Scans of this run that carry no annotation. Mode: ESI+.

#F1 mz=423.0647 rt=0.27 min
185.0432|230
203.0534|612
204.0562|38
365.1063|1000
366.1104|132

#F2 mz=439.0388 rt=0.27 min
96.9231|297
98.9205|119
185.0433|205
203.0535|493
365.1061|1000
366.1108|129
367.1112|33
381.0816|120

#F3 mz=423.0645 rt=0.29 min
185.0430|239
203.0535|639
204.0569|42
365.1066|1000
366.1093|140

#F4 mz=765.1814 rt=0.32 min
365.1054|1000
366.1096|124
423.0640|120
425.0619|39

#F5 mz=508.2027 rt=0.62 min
120.0817|865
121.0844|59
131.0495|40
149.0610|66
166.0868|1000
167.0893|123

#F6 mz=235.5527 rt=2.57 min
89.0381|149
95.0526|40
117.0332|107
124.9926|99
135.0446|396
143.0018|130
145.0270|193
146.0617|52
147.0882|52
161.0140|87
163.0398|1000
164.0442|116
185.0149|130
186.0154|44
187.0262|43
213.0110|76
218.9960|66
231.0190|87

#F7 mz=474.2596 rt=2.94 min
123.0453|92
163.0397|319
165.0558|112
220.0979|453
221.0996|39
222.1131|1000
223.1155|172
236.1288|89
293.1850|105
310.2122|244
311.2171|43
456.2406|36
457.2308|76
472.2461|192
474.2585|677

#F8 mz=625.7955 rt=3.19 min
393.9691|34
477.9893|43
478.9952|31
540.0092|95
541.0100|85
558.0168|37
559.0225|38
622.0293|557
623.0320|1000
624.0352|190

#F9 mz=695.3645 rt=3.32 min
145.0505|22
222.1125|270
223.1155|53
293.1863|140
294.1954|24
457.2321|28
513.3080|26
531.3138|25
592.3884|24
607.3654|17
622.0201|17
625.2783|29
669.7270|19
695.3641|1000

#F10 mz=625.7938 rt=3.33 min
145.0511|49
477.9891|41
535.7617|134
536.2642|65
540.0061|78
541.0093|83
558.0156|36
559.0210|36
592.3857|73
616.7897|296
617.2902|175
617.7906|72
622.0297|544
623.0328|1000
624.0328|170

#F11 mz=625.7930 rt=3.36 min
393.9704|32
477.9881|48
540.0065|99
541.0078|87
558.0152|37
616.7899|41
622.0289|558
623.0318|1000
624.0332|188

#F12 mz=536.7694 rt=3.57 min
112.0766|83
145.0520|50
163.0614|36
414.3364|196
415.3401|64
527.7643|1000
528.2665|633
528.7682|211
529.2714|58

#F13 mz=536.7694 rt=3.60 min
85.0299|57
112.0772|97
133.0495|30
145.0499|87
414.3360|164
415.3322|35
527.7089|42
527.7644|1000
528.2654|622
528.7654|265
529.2626|32
529.7809|31

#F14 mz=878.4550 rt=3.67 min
876.4360|21
878.4558|1000

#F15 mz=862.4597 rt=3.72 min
406.2731|6
815.1247|6
860.4393|16
862.4604|1000

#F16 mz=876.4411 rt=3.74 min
406.2750|26
874.4928|19
876.4402|1000

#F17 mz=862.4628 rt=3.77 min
860.3582|53
860.4398|1000
862.4584|602

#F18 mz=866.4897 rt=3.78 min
177.0514|6
862.4584|22
863.4597|21
864.4620|17
866.4907|1000

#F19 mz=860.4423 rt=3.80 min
160.0783|15
860.4441|1000

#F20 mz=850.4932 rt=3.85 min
159.0939|22
808.0036|65
848.4718|19
850.4964|1000

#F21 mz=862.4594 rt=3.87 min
860.3113|13
860.4452|363
862.4585|1000

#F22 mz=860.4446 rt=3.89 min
860.3159|35
860.4450|1000

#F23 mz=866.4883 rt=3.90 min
269.1910|27
862.3973|35
862.4566|119
863.4633|163
864.3906|20
864.4734|343
866.4907|1000

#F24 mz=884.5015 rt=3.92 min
880.4813|12
882.4839|94
884.5018|1000

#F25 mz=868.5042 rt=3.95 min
251.1831|12
269.1932|19
365.1059|14
866.4902|322
868.5046|1000

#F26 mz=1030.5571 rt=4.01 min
145.0495|12
163.0609|18
333.0603|13
336.1190|22
396.3276|29
414.3374|28
1028.5381|35
1030.5571|1000

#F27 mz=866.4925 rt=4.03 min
866.1418|7
866.2911|8
866.4907|1000

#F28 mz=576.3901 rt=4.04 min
123.1172|58
159.0650|61
159.1170|61
202.1126|54
216.1240|77
237.1804|59
253.1950|68
255.2131|58
373.1970|151
374.2024|59
558.3675|78
573.2762|59
574.2833|54
576.3918|1000

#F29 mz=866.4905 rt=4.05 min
864.4888|6
866.4910|1000

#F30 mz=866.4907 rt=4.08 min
866.4907|1000

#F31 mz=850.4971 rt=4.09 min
807.9946|8
848.4715|7
850.4960|1000

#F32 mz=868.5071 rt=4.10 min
866.4900|35
868.5067|1000

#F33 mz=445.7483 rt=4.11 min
85.0306|57
191.1711|33
398.3423|1000
399.3450|297
400.3493|50
445.7486|516

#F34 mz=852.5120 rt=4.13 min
850.4956|97
852.5120|1000

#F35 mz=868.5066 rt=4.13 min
868.5074|1000
868.9007|7

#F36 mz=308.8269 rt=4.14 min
85.0294|38
180.0817|31
205.0759|40
206.0847|184
207.0918|74
217.0763|31
234.0779|31
235.0872|59
263.0822|1000
264.0851|151
281.0930|121

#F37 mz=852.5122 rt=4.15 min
850.4958|16
852.5123|1000

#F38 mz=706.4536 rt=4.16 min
704.4389|9
706.4542|1000

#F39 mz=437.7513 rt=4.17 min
85.0301|221
98.0961|57
129.0543|73
317.6809|55
398.2728|56
398.3423|1000
399.3441|283
400.3477|61
437.7519|352

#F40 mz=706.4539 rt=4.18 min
706.4540|1000

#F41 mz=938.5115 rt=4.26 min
129.0548|7
380.3281|6
894.5292|44
895.5258|28
896.5297|8
935.5467|13
936.4945|33
938.5106|1000

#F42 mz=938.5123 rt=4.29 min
189.0764|10
398.3530|9
894.5231|64
895.5256|32
896.5115|18
897.5020|10
935.5533|22
936.4431|10
936.5585|10
938.5106|1000

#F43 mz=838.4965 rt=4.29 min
838.4967|1000
838.6786|6

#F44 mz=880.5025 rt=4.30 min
852.4179|11
852.4741|11
878.4903|15
880.5077|1000

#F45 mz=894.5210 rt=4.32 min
892.4380|11
892.5068|34
894.5222|1000

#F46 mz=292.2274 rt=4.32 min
120.0827|45
123.1156|24
133.9703|24
163.1348|109
176.1456|31
246.2216|130
274.2166|510
275.2242|111
290.2147|42
292.2276|1000

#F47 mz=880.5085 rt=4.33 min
880.3791|47
880.4367|87
880.5049|1000

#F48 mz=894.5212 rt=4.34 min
892.5034|16
894.5222|1000

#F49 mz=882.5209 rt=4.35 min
880.5016|43
882.5227|1000

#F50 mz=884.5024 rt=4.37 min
882.5222|170
884.5025|1000

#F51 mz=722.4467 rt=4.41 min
150.1291|10
720.4768|23
722.4483|1000

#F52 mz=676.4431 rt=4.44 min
110.0738|60
674.3071|53
676.4395|1000

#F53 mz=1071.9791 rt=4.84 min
70.0669|103
86.0980|311
116.0721|1000
117.0744|48
120.0805|104
129.1038|45
136.0763|197
137.0786|41
143.1183|86
187.1449|145
215.1363|40
229.1552|339
230.1592|58
237.1247|69
272.1620|49
1043.2108|41
1067.4596|41
1071.9844|261

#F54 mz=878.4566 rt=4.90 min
184.0741|191
410.3109|60
876.4446|51
878.4529|1000

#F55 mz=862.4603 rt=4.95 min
184.0744|7
862.4598|1000

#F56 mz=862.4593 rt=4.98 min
860.4473|71
862.4579|1000

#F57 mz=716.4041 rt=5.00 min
184.0741|88
716.4026|1000

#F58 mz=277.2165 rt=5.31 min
88.0769|52
102.0937|37
106.0869|50
107.0885|54
133.1007|32
256.2655|47
257.2672|181
274.2751|107
275.2779|1000

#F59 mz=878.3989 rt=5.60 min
308.1267|1000
309.1300|189
326.1370|167
327.1408|34
593.2628|37

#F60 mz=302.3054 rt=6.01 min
88.0780|92
106.0871|71
169.0661|66
284.2961|111
285.2974|98
302.3052|1000

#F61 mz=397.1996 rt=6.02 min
115.9623|40
247.0866|32
287.1155|37
337.1773|1000
338.1817|242
369.1981|60
379.3130|95
397.1997|628

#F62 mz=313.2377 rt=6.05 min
79.0562|32
91.0556|42
93.0712|46
95.0871|60
103.0556|285
105.0701|42
119.0848|46
125.0600|75
131.0501|1000
132.0538|68
133.1025|33
135.0447|72
135.0792|35
138.0918|185
143.0714|30
161.0605|359
162.0643|31
201.0953|36

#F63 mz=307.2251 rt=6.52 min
91.0559|83
93.0717|45
95.0868|101
101.0259|114
109.1029|47
119.0870|112
131.0855|60
133.1022|65
135.0843|50
137.0962|62
151.1139|42
153.0930|100
161.0952|39
165.0923|81
179.1092|50
193.1223|92
307.2260|1000

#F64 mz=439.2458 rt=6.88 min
140.0659|40
337.1763|1000
338.1815|312
355.1886|40
383.1729|39
393.2466|144
437.2325|799
437.2806|47
439.2411|343

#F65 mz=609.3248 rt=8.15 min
127.0424|51
507.2615|65
508.2652|63
521.2803|51
609.3260|1000

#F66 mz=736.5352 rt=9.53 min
184.0742|235
185.0755|20
675.5556|8
734.5743|20
736.5352|1000

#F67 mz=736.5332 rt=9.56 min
86.0976|12
184.0737|326
185.0759|14
734.5701|51
736.5346|1000

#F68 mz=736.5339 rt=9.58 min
184.0747|94
185.0781|8
482.3159|6
734.5655|5
736.5345|1000

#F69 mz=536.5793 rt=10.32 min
282.2769|111
284.2992|67
536.5755|1000

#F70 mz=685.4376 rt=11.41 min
685.3616|52
685.4369|1000

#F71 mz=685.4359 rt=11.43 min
609.4085|32
685.4357|1000

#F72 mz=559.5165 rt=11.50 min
559.5183|1000

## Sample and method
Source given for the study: food metagenome
Mass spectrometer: maXis
Preparation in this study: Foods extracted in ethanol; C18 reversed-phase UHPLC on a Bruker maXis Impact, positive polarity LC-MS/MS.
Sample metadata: dose: 1x dilution; extract: ethanol; method: C18 RP-UHPLC, positive mode, maXis Impact; material: food
Study: FOOD Project - Plate 1
Tags: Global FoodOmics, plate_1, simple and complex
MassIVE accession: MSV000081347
